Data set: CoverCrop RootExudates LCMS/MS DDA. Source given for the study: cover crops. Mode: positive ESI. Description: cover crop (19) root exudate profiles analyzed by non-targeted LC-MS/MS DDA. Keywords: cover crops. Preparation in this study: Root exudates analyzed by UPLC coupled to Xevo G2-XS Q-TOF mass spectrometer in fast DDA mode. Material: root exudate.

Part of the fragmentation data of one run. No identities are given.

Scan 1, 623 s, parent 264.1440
234.127 : 999
235.135 : 960
221.123 : 777
222.125 : 681
208.116 : 562
149.138 : 459
220.123 : 232
234.098 : 227
221.112 : 215
162.144 : 211
232.133 : 211
207.038 : 196
220.998 : 175
209.131 : 170
237.133 : 170
193.088 : 150
196.975 : 144
136.080 : 139
127.111 : 129
105.072 : 124
130.074 : 124
230.113 : 124
57.071 : 119
107.088 : 119
119.025 : 119
219.111 : 119
248.145 : 113
136.933 : 108

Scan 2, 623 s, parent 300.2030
176.107 : 999
174.088 : 274
133.100 : 130
204.172 : 117
131.085 : 113
91.056 : 109
204.138 : 109
121.112 : 101
300.200 : 100
145.099 : 85
282.222 : 83
158.096 : 81
201.171 : 81
177.112 : 79
188.117 : 79
282.051 : 77
175.092 : 75
187.123 : 75
216.147 : 75
133.108 : 71
230.156 : 60
269.110 : 60
213.172 : 58
109.106 : 56
270.086 : 54
93.068 : 54
283.223 : 50
243.165 : 48

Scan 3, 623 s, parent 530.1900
499.193 : 999
500.201 : 346
500.173 : 45
508.801 : 43
382.150 : 41
407.144 : 40
383.135 : 38
384.160 : 30
91.064 : 27
303.230 : 27
505.332 : 27
501.204 : 25
408.154 : 24
172.107 : 23
384.142 : 22
480.143 : 22
407.229 : 22
489.321 : 22

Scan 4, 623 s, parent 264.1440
221.120 : 999
249.152 : 979
234.128 : 951
221.132 : 812
208.115 : 771
264.143 : 636
235.135 : 412
79.061 : 366
222.129 : 366
248.133 : 345
262.175 : 328
91.056 : 263
237.073 : 225
235.148 : 220
248.141 : 215
96.088 : 199
249.116 : 193
236.130 : 173
249.164 : 169
127.008 : 154
217.080 : 148
124.103 : 141
129.071 : 141
223.112 : 135
235.165 : 135
120.077 : 128
121.103 : 128
134.098 : 128

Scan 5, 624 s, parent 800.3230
461.142 : 999
800.328 : 766
640.254 : 561
462.149 : 246
641.259 : 201
429.116 : 156
582.213 : 91
160.076 : 83
742.284 : 83
430.117 : 66
743.294 : 58
460.140 : 49
431.129 : 43
429.138 : 42
583.203 : 40
462.174 : 31
431.149 : 26
160.069 : 26
370.150 : 26
317.102 : 24
160.087 : 21

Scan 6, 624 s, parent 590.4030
133.087 : 999
590.405 : 507
149.104 : 411
291.227 : 403
447.247 : 296
188.106 : 251
462.174 : 220
131.072 : 217
147.082 : 203
177.110 : 197
512.802 : 190
247.216 : 179
165.099 : 170
165.089 : 160
209.115 : 152
532.301 : 148
338.021 : 145
255.165 : 134
149.096 : 133
528.302 : 124
385.228 : 114
484.888 : 114
331.102 : 100
573.397 : 100
335.256 : 96
403.240 : 96
71.084 : 93
363.252 : 93

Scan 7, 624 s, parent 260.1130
245.121 : 999
245.136 : 371
244.126 : 129
232.111 : 122
231.094 : 95
246.121 : 88
244.141 : 77
230.099 : 75
230.111 : 64
131.086 : 62
231.118 : 54
257.121 : 48
231.103 : 46
145.069 : 44
148.082 : 39
218.082 : 39
217.080 : 38
217.102 : 38
233.074 : 38
195.888 : 36
79.056 : 34
93.070 : 34
95.070 : 34
136.929 : 33
178.064 : 33
230.090 : 33
119.087 : 31
122.089 : 31

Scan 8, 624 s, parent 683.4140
160.074 : 999
643.025 : 915
666.390 : 779
359.226 : 578
506.216 : 536
650.221 : 526
641.236 : 484

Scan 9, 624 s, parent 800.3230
461.145 : 999
800.326 : 554
640.250 : 428
462.146 : 159
429.121 : 151
641.250 : 109
582.215 : 75
160.078 : 65
743.303 : 53
430.133 : 46
742.290 : 44
622.224 : 41
462.173 : 29
742.266 : 28
460.133 : 26
431.127 : 22
641.278 : 22

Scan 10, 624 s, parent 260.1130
245.123 : 999
246.123 : 76
231.100 : 75
230.097 : 73
209.092 : 64
218.100 : 62
246.139 : 54
119.080 : 43
154.074 : 40
216.145 : 39
174.137 : 38
145.073 : 34
206.094 : 33
216.088 : 32
109.067 : 30
204.103 : 29
233.101 : 29
201.054 : 28
243.118 : 28
144.984 : 27
217.096 : 27
232.119 : 27
234.093 : 27
98.069 : 25
156.081 : 25
182.082 : 25
205.079 : 25
135.115 : 24

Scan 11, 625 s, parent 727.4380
665.202 : 999
160.074 : 879
497.337 : 819
521.326 : 723
680.181 : 626
557.001 : 494
565.228 : 482
323.209 : 445
554.261 : 421
306.121 : 397
529.208 : 397
166.126 : 385
460.210 : 385
522.706 : 373
514.305 : 361
532.965 : 361
683.441 : 361
413.172 : 349
697.815 : 349
309.217 : 337
436.190 : 337
599.273 : 337
329.197 : 325
441.221 : 325
477.145 : 325
251.131 : 301
537.430 : 301
545.364 : 289

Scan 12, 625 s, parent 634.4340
549.691 : 999
617.457 : 897
165.090 : 830
133.085 : 728
573.187 : 533
595.218 : 483
291.238 : 436
422.157 : 415
446.939 : 415
494.281 : 398
89.057 : 389
291.224 : 389
396.201 : 356
549.280 : 356
177.116 : 352
177.107 : 347
135.084 : 339
221.140 : 313
119.085 : 279
424.167 : 279
571.469 : 262
247.218 : 246
607.368 : 246
226.091 : 237
343.198 : 237
160.081 : 231
405.301 : 229
441.865 : 229

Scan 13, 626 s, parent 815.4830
815.489 : 999
461.147 : 57
656.241 : 29
429.117 : 28
160.082 : 17
655.268 : 15
133.059 : 14
462.142 : 13
628.386 : 13
481.238 : 13
637.454 : 12
431.145 : 11
481.182 : 10
723.371 : 10
454.271 : 10
171.113 : 9
174.068 : 9
647.229 : 9
776.876 : 9
741.332 : 8
160.074 : 8
589.268 : 8
174.078 : 8
382.130 : 8
446.194 : 8
711.362 : 8
732.339 : 8
430.107 : 7

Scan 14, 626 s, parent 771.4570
771.450 : 999
709.340 : 32
445.136 : 31
741.406 : 31
416.270 : 27
612.204 : 27
573.215 : 23
446.133 : 22
664.161 : 22
554.569 : 21
305.132 : 20
730.353 : 18
128.048 : 18
694.375 : 18
709.324 : 18
201.131 : 17
549.205 : 17
606.272 : 17
321.241 : 16
397.160 : 16
466.257 : 16
489.412 : 16
521.180 : 16
630.184 : 16
649.248 : 16
133.074 : 16
160.070 : 16
167.045 : 16

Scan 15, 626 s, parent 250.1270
235.135 : 999
221.121 : 873
208.115 : 393
127.006 : 205
234.126 : 176
222.129 : 148
207.108 : 126
194.097 : 105
110.106 : 93
206.103 : 86
236.117 : 75
147.118 : 72
157.106 : 69
204.086 : 64
145.034 : 62
220.089 : 60
122.027 : 57
130.063 : 57
181.076 : 57
222.101 : 57
235.066 : 57
168.068 : 55
223.115 : 55
235.055 : 55
128.008 : 52
168.905 : 50
81.003 : 48
117.038 : 48

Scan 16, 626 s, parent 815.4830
461.143 : 999
656.243 : 850
607.900 : 259
429.120 : 178
460.148 : 155
196.116 : 139
623.229 : 135
655.175 : 127
655.234 : 103
594.645 : 91
657.223 : 91
688.480 : 84
283.226 : 77
737.275 : 74
391.155 : 72
655.798 : 72
462.155 : 70
245.112 : 67
657.258 : 67
677.249 : 65
753.263 : 65
98.985 : 60
610.069 : 58
735.346 : 58
785.323 : 58
372.158 : 55
622.251 : 55
653.308 : 55

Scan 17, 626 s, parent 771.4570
581.232 : 999
536.008 : 770
671.585 : 721
654.038 : 705
285.118 : 623
450.077 : 606
740.218 : 590
304.174 : 573
378.138 : 557
168.057 : 508
286.065 : 508
447.219 : 491
501.145 : 491
564.304 : 491
726.702 : 491
510.375 : 475
755.065 : 475
273.065 : 458
651.367 : 458
637.663 : 426
675.240 : 410
763.945 : 410
511.125 : 393
637.320 : 393
692.118 : 393
735.633 : 393
124.093 : 377
442.152 : 377

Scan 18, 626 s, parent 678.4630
133.090 : 999
291.239 : 354
662.447 : 297
160.076 : 293
89.059 : 290
645.413 : 283
678.458 : 276
292.248 : 253
289.076 : 219
329.164 : 192
289.119 : 159
149.097 : 148
161.081 : 148
163.110 : 148
288.130 : 148
466.159 : 148
221.013 : 145
429.840 : 145
191.101 : 138
578.373 : 135
265.167 : 128
649.236 : 128
193.118 : 118
320.152 : 118
643.256 : 115
594.286 : 111
289.128 : 107
123.054 : 105

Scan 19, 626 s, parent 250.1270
221.120 : 999
221.129 : 445
235.147 : 368
206.096 : 272
235.137 : 242
222.121 : 240
207.101 : 232
220.121 : 212
208.105 : 200
220.111 : 191
127.005 : 161
222.133 : 151
194.099 : 130
235.119 : 128
234.122 : 124
208.115 : 119
234.130 : 116
236.135 : 113
207.113 : 110
83.016 : 90
142.075 : 84
222.139 : 78
234.093 : 78
191.064 : 75
225.061 : 75
80.055 : 70
119.087 : 70
248.048 : 70

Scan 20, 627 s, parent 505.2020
199.087 : 999
160.076 : 714
296.119 : 643
169.075 : 478
297.126 : 210
102.054 : 201
129.059 : 201
295.115 : 195
168.065 : 192
168.073 : 187
383.142 : 185
218.129 : 152
465.292 : 152
288.125 : 141
294.108 : 135
161.079 : 133
372.139 : 127
411.156 : 122
424.282 : 118
130.068 : 117
130.061 : 115
200.093 : 112
395.146 : 110
318.155 : 106
121.064 : 98
283.116 : 98
275.122 : 91
412.171 : 91

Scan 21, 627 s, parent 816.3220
461.151 : 999
816.314 : 516
656.244 : 342
429.120 : 176
657.269 : 172
657.245 : 145
462.154 : 122
160.080 : 77
430.119 : 54
786.314 : 54
786.392 : 51
431.133 : 48
622.214 : 43
644.663 : 40
597.484 : 39
318.164 : 38
723.466 : 38
523.710 : 36
567.203 : 35
462.170 : 35
336.062 : 34
128.056 : 32
620.235 : 32
275.213 : 29
623.066 : 29
674.278 : 29
674.323 : 29
452.145 : 28

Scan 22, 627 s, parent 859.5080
699.277 : 999
160.076 : 555
700.313 : 510
550.269 : 490
769.255 : 370
699.307 : 363
586.187 : 350
811.912 : 330
319.145 : 320
699.825 : 310
247.164 : 300
829.337 : 300
164.031 : 290
373.212 : 290
570.241 : 290
738.294 : 290
305.128 : 280
787.252 : 280
848.356 : 280
780.323 : 270
433.272 : 260
663.295 : 260
524.290 : 250
435.162 : 240
776.960 : 240
838.952 : 240
845.359 : 240
702.289 : 230

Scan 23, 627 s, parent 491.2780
430.123 : 999
249.179 : 570
130.065 : 500
428.329 : 400
448.328 : 370
450.278 : 340
448.207 : 320
176.073 : 290
89.064 : 280
279.098 : 280
313.069 : 280
425.215 : 280
415.103 : 270
105.035 : 260
111.860 : 250
409.153 : 250
431.209 : 250
207.122 : 240
291.069 : 240
335.158 : 240
408.217 : 240
237.017 : 230
345.280 : 230
173.113 : 220
202.804 : 220
301.117 : 220
325.272 : 210
345.127 : 210

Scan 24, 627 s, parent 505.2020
160.078 : 999
199.086 : 762
296.118 : 400
169.078 : 215
130.067 : 155
200.092 : 134
327.134 : 130
145.055 : 124
169.069 : 109
168.066 : 104
297.119 : 96
328.152 : 93
327.148 : 90
407.176 : 88
243.088 : 80
256.094 : 73
413.186 : 70
327.087 : 66
243.108 : 64
225.123 : 60
153.122 : 59
284.126 : 57
295.119 : 56
294.129 : 55
287.117 : 54
412.185 : 52
170.092 : 51
265.225 : 51

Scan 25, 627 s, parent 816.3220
461.146 : 999
816.318 : 743
656.252 : 606
657.242 : 413
656.231 : 300
462.149 : 293
160.075 : 186
429.124 : 120
136.080 : 105
429.140 : 101
658.234 : 75
304.669 : 70
160.086 : 65
223.103 : 63
801.915 : 56
402.170 : 53
625.243 : 53
431.133 : 51
733.368 : 51
460.130 : 47
798.439 : 47
772.249 : 46
165.091 : 42
270.173 : 41
776.259 : 41
497.188 : 40
588.206 : 40
757.307 : 40

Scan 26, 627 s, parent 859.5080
859.506 : 999
699.291 : 204
283.022 : 80
461.161 : 71
462.147 : 68
842.432 : 58
811.281 : 54
532.762 : 48
626.389 : 48
798.487 : 48
721.320 : 46
207.064 : 43
807.762 : 41
587.304 : 38
771.373 : 38
123.087 : 37
824.550 : 37
288.954 : 35
694.931 : 34
429.115 : 32
557.242 : 32
566.242 : 32
724.317 : 32
461.140 : 30
660.353 : 30
828.408 : 30
829.385 : 30
835.911 : 30

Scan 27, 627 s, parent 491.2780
430.126 : 999
170.994 : 755
429.110 : 544
431.119 : 533
236.202 : 466
415.103 : 444
305.123 : 411
268.227 : 378
420.830 : 367
202.090 : 344
435.710 : 344
134.065 : 333
385.157 : 333
409.135 : 333
474.351 : 333
460.178 : 322
288.050 : 311
473.197 : 311
181.135 : 300
417.191 : 300
213.046 : 278
219.103 : 278
323.110 : 278
410.287 : 278
430.091 : 278
148.072 : 266
334.013 : 266
121.069 : 255

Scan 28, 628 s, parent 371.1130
355.131 : 999
369.131 : 628
255.090 : 619
343.133 : 562
346.140 : 553
300.172 : 537
245.114 : 430
350.289 : 421

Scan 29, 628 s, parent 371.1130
369.122 : 999
171.128 : 563

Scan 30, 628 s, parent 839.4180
839.420 : 999
443.034 : 23
397.242 : 20
362.079 : 20
658.400 : 18
445.750 : 12
399.289 : 10
91.029 : 9
577.365 : 9
638.805 : 8
159.109 : 7
442.321 : 7
793.283 : 7
648.734 : 7
344.120 : 6
572.143 : 6
627.842 : 6
257.110 : 6
423.222 : 6
555.983 : 6
718.503 : 6
825.883 : 6
294.173 : 6
486.179 : 6
578.256 : 6
676.220 : 6
693.288 : 6
728.398 : 6

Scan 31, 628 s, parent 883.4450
883.451 : 999
644.291 : 48
644.311 : 44
160.077 : 34
496.205 : 29
702.359 : 29
828.679 : 27
311.121 : 23
275.126 : 22
614.258 : 22
854.466 : 21
722.416 : 20
471.173 : 18
652.380 : 18
872.395 : 17
695.066 : 17
844.373 : 17
131.065 : 16
438.194 : 16
752.744 : 15
788.876 : 15
814.896 : 15
538.208 : 13
305.127 : 13
370.102 : 13
567.774 : 13
571.280 : 13
614.566 : 13

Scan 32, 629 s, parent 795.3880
795.390 : 999
618.247 : 27
612.919 : 26
667.567 : 25
160.075 : 20
476.166 : 20
635.240 : 20
188.061 : 19
712.953 : 19
506.205 : 15
649.208 : 14
453.198 : 13
483.281 : 13
133.091 : 12
391.166 : 12
427.677 : 12
132.126 : 12
370.151 : 12
763.403 : 12
605.240 : 11
635.925 : 11
754.393 : 11
425.863 : 11
299.112 : 10
318.141 : 10
332.218 : 10
742.848 : 10
766.272 : 10

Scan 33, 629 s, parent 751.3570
445.050 : 999
343.163 : 917
387.897 : 917
371.726 : 877
539.076 : 795
624.374 : 795
693.497 : 774
632.335 : 734
733.301 : 734
201.131 : 673
501.037 : 652
583.471 : 632
712.288 : 612
732.546 : 612
669.251 : 591
536.230 : 571
130.100 : 550
258.150 : 530
576.279 : 530
398.083 : 510
433.159 : 510
565.226 : 510
593.248 : 510
596.267 : 510
693.461 : 510
741.383 : 510
231.091 : 489
246.119 : 489

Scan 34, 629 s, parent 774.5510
101.061 : 999
461.145 : 363
101.069 : 285
774.554 : 280
159.104 : 235
651.219 : 167
616.251 : 159
646.376 : 146
217.143 : 130
217.152 : 118
736.452 : 117
251.198 : 115
456.133 : 100
757.489 : 88
437.177 : 86
200.116 : 83
423.116 : 81
117.091 : 79
268.148 : 73
312.159 : 65
612.267 : 65
633.234 : 65
275.205 : 63
529.286 : 58
474.198 : 56
656.579 : 56
407.281 : 54
417.239 : 54

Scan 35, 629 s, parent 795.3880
795.393 : 999
397.251 : 29
497.136 : 28
476.175 : 22
533.366 : 22
787.412 : 21
309.153 : 19
594.304 : 18
649.345 : 18
626.276 : 16
737.503 : 16
745.364 : 15
411.126 : 13
519.163 : 13
438.156 : 13
527.170 : 13
755.342 : 13
319.154 : 12
629.778 : 12
156.098 : 12
430.114 : 12
751.444 : 12
222.155 : 11
492.139 : 11
560.456 : 11
624.207 : 11
635.262 : 11
714.932 : 11

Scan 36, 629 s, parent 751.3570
674.937 : 999
267.051 : 779
597.275 : 711
694.477 : 711
306.086 : 627
721.254 : 559
592.265 : 542
611.728 : 542
665.874 : 542
331.207 : 525
380.258 : 508
670.271 : 508
693.494 : 508
720.459 : 508
457.210 : 491
635.289 : 491
375.190 : 474
486.316 : 474
546.298 : 474
429.298 : 457
563.363 : 457
690.313 : 457
161.143 : 440
388.211 : 440
510.279 : 440
578.265 : 440
603.193 : 440
627.399 : 440

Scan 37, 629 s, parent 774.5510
101.062 : 999
774.560 : 266
616.259 : 242
217.142 : 157
616.238 : 148
218.158 : 124
461.147 : 113
462.148 : 102
734.263 : 92
461.131 : 90
663.284 : 84
130.072 : 79
763.321 : 77
123.083 : 74
455.232 : 71
643.209 : 66
333.217 : 61
682.878 : 61
714.354 : 61
591.362 : 58
591.388 : 58
352.727 : 56
620.778 : 56
159.112 : 55
273.206 : 53
402.412 : 53
531.263 : 53
580.194 : 53

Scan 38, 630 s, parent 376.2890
120.043 : 999
376.291 : 439
335.194 : 430
335.218 : 362
121.047 : 331
173.142 : 285
305.068 : 262
361.122 : 246
258.110 : 215
257.102 : 208
119.089 : 200
197.125 : 200
159.035 : 192
194.129 : 192
200.112 : 192
207.136 : 192
250.058 : 192
120.051 : 185
270.121 : 185
336.216 : 185
95.086 : 177
139.113 : 177
369.330 : 177
120.075 : 169
216.077 : 169
259.082 : 169
89.058 : 162
248.093 : 162

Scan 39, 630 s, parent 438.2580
376.146 : 999
89.059 : 441
240.169 : 364
160.075 : 323
337.173 : 317
398.132 : 288
218.090 : 282
107.968 : 276
145.060 : 264
247.082 : 253
120.040 : 241
358.135 : 241
399.217 : 241
173.088 : 235
343.146 : 223
117.062 : 218
195.128 : 218
377.144 : 218
275.090 : 212
133.091 : 200
290.163 : 200
239.149 : 199
254.049 : 182
357.179 : 182
420.068 : 176
309.064 : 170
100.073 : 165
292.176 : 165

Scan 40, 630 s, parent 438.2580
160.076 : 999
376.147 : 348
234.076 : 321
324.057 : 294
376.163 : 249
309.337 : 199
358.153 : 199
133.083 : 196
130.075 : 190
406.117 : 190
243.124 : 185
315.170 : 181
377.157 : 181
159.060 : 179
142.038 : 176
89.065 : 172
259.139 : 163
397.184 : 154
159.067 : 149
279.194 : 149
247.093 : 144
345.651 : 136
173.088 : 131
314.963 : 131
117.066 : 127
131.070 : 127
379.217 : 127
85.030 : 122

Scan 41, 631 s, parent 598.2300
371.142 : 999
372.146 : 226
370.134 : 84
135.085 : 54
369.130 : 26
135.075 : 24
107.053 : 23
386.135 : 22

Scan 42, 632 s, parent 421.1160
358.136 : 999
359.145 : 217
390.158 : 162
375.131 : 119
380.234 : 119
143.085 : 112
249.146 : 107
380.219 : 107
147.113 : 80
273.113 : 71
124.122 : 64
316.038 : 64
99.121 : 59
133.094 : 59
169.123 : 59
207.132 : 59
305.132 : 59
343.065 : 59
206.107 : 57
219.107 : 57
142.069 : 55
346.147 : 55
360.145 : 55
359.131 : 53
130.065 : 53
221.051 : 53
189.164 : 50
403.252 : 50

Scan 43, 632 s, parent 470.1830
160.078 : 999
259.094 : 165
145.052 : 144
261.104 : 129
120.044 : 112
161.085 : 105
117.055 : 90
262.111 : 67
257.100 : 66
233.110 : 65
377.159 : 64
260.099 : 62
247.091 : 57
128.057 : 56
161.074 : 50
120.053 : 49
234.070 : 47
233.075 : 44
234.082 : 43
376.136 : 39
231.093 : 39
132.046 : 37
145.063 : 37
219.096 : 35
256.107 : 35
276.099 : 33
258.106 : 29
348.141 : 29

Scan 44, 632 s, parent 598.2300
371.141 : 999
372.145 : 177
135.081 : 128
370.133 : 61

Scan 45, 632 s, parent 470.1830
160.077 : 999
259.085 : 267
145.054 : 129
261.102 : 129
120.044 : 112
243.087 : 92
128.052 : 82
161.082 : 76
376.143 : 76
243.097 : 75
257.105 : 67
247.090 : 57
241.157 : 56
249.104 : 54
231.097 : 53
260.100 : 52
261.118 : 50
358.133 : 49
117.056 : 43
201.164 : 41
377.163 : 41
380.714 : 41
242.203 : 40
383.202 : 40
260.089 : 40
218.084 : 38
149.027 : 36
258.088 : 36

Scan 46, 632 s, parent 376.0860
120.046 : 999
100.114 : 148
240.104 : 129
217.147 : 104
335.135 : 100
245.116 : 95
247.084 : 86
349.147 : 86
109.101 : 84
256.099 : 84
260.135 : 82
91.061 : 64
163.048 : 64
189.052 : 64
247.096 : 64
136.936 : 61
145.054 : 61
107.092 : 57
234.086 : 57
164.054 : 54
257.104 : 54
259.083 : 54
330.286 : 54
333.102 : 54
348.172 : 54
359.128 : 54
237.150 : 50
316.181 : 48

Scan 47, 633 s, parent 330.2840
234.099 : 999
258.218 : 876
273.251 : 753
330.286 : 712
289.229 : 518
228.106 : 493
312.262 : 493
189.084 : 457
215.139 : 432
231.055 : 395
210.878 : 382
247.088 : 358
203.089 : 345
224.120 : 321
258.138 : 321
175.142 : 308
246.177 : 308
199.057 : 296
233.214 : 296
283.108 : 296
206.187 : 284
207.191 : 284
270.181 : 284
175.152 : 271
161.038 : 259
255.090 : 259
301.265 : 259
158.119 : 247

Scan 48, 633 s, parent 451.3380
89.061 : 999
133.086 : 488
372.234 : 181
248.099 : 132
390.174 : 118
347.209 : 106
248.108 : 86
85.103 : 77
390.151 : 75
180.984 : 74
406.277 : 74
299.115 : 69
163.137 : 68
273.193 : 62
410.135 : 59
71.086 : 54
113.137 : 54
135.123 : 53
249.160 : 51
421.243 : 51
170.016 : 50
239.148 : 50
273.110 : 50
363.223 : 48
289.105 : 47
316.176 : 47
249.115 : 44
284.191 : 44

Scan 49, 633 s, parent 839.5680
839.571 : 999
778.293 : 53
700.739 : 37
556.169 : 28
663.234 : 25
714.723 : 23
560.268 : 22
660.234 : 21
575.617 : 18
647.222 : 18
779.400 : 18
809.395 : 18
411.200 : 18
490.302 : 17
745.391 : 17
209.119 : 16
449.205 : 16
419.113 : 15
650.220 : 15
160.068 : 15
661.732 : 15
757.964 : 15
761.920 : 15
388.146 : 14
499.152 : 14
513.208 : 14
762.060 : 14
794.351 : 14

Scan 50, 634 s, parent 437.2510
376.148 : 999
407.126 : 903
145.110 : 589
123.117 : 508
224.103 : 508
133.087 : 477
150.018 : 467
120.041 : 457
257.095 : 416
206.130 : 406
419.401 : 376
273.018 : 345
277.094 : 304
363.192 : 294
376.125 : 294
118.072 : 284
315.134 : 274
358.129 : 267
146.027 : 264
410.055 : 264
113.138 : 254
160.075 : 254
315.116 : 254
290.064 : 244
322.265 : 244
145.046 : 233
160.982 : 233
232.833 : 233

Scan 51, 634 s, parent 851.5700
851.568 : 999
652.766 : 64
579.344 : 49
842.492 : 39
467.146 : 33
816.398 : 33
490.206 : 32
668.904 : 29
162.035 : 25
522.177 : 25
684.431 : 24
753.349 : 24
359.100 : 22
288.137 : 22
692.258 : 22
592.422 : 21
377.183 : 20
584.251 : 20
318.275 : 18
257.110 : 18
318.221 : 18
329.166 : 18
515.244 : 18
564.449 : 18
672.278 : 18
160.082 : 17
335.128 : 17
742.834 : 17
